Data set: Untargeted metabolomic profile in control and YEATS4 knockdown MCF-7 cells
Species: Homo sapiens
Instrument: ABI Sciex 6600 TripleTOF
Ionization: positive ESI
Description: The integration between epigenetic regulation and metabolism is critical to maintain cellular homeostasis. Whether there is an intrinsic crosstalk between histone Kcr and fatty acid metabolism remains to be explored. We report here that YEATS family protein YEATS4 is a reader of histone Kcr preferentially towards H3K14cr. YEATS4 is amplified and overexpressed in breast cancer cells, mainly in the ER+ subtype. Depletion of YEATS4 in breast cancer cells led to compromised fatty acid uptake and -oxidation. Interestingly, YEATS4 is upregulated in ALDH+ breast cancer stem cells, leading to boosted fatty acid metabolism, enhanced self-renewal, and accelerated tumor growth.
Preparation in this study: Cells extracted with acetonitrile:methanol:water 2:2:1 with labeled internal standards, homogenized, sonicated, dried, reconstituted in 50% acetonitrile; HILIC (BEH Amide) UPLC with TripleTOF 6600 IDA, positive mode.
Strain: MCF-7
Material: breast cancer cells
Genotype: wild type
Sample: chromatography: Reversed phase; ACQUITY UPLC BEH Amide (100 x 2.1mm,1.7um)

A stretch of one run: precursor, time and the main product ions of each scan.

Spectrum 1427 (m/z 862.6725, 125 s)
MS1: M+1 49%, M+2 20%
125.005:8  184.079:267  862.669:1000

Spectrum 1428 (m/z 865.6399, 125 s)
184.081:182  185.080:19  780.581:24  862.665:1000

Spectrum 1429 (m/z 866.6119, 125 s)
125.002:80  184.079:835  185.084:322  186.085:80
262.060:161  725.578:1000  780.565:161  781.566:322
807.565:161  832.597:161

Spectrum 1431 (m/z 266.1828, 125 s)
42.978:44  59.053:44  73.031:87  100.075:44
101.065:87  119.046:44  122.086:44  136.066:1000
137.067:87  235.874:87

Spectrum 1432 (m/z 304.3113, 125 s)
58.065:319  69.070:160  88.078:160  91.057:1000
111.117:319  113.064:319  122.081:160  136.064:319
212.245:798  304.312:798

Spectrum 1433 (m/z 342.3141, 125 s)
44.908:93  57.069:93  90.073:93  99.060:93
127.105:93  139.027:93  157.075:187  212.245:187
282.293:1000  304.321:187

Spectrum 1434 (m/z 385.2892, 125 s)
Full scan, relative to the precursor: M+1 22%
71.088:500  79.055:1000  81.069:500  84.043:500
91.055:500  93.069:1000  100.912:500  101.073:1000
130.056:1000  293.184:1000

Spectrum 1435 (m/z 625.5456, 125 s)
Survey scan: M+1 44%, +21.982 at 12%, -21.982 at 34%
73.989:179  91.056:179  93.074:179  98.031:179
120.054:179  245.057:357  306.249:357  339.307:536
582.906:357  625.543:1000

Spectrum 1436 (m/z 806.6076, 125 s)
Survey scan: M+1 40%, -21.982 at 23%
86.098:6  184.080:438  806.603:1000

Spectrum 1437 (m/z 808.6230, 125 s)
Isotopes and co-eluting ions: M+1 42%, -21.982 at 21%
86.098:6  125.003:5  184.080:435  185.084:6
806.603:141  808.620:1000

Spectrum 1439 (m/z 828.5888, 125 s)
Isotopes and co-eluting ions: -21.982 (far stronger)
86.102:10  184.078:52  645.503:47  679.583:20
687.553:10  703.531:10  761.460:15  769.505:91
820.617:79  828.592:1000

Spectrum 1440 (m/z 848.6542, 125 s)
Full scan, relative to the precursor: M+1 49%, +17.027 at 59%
86.099:46  184.081:697  548.024:46  707.656:46
769.513:138  789.500:91  826.029:46  828.592:891
830.611:68  848.664:1000
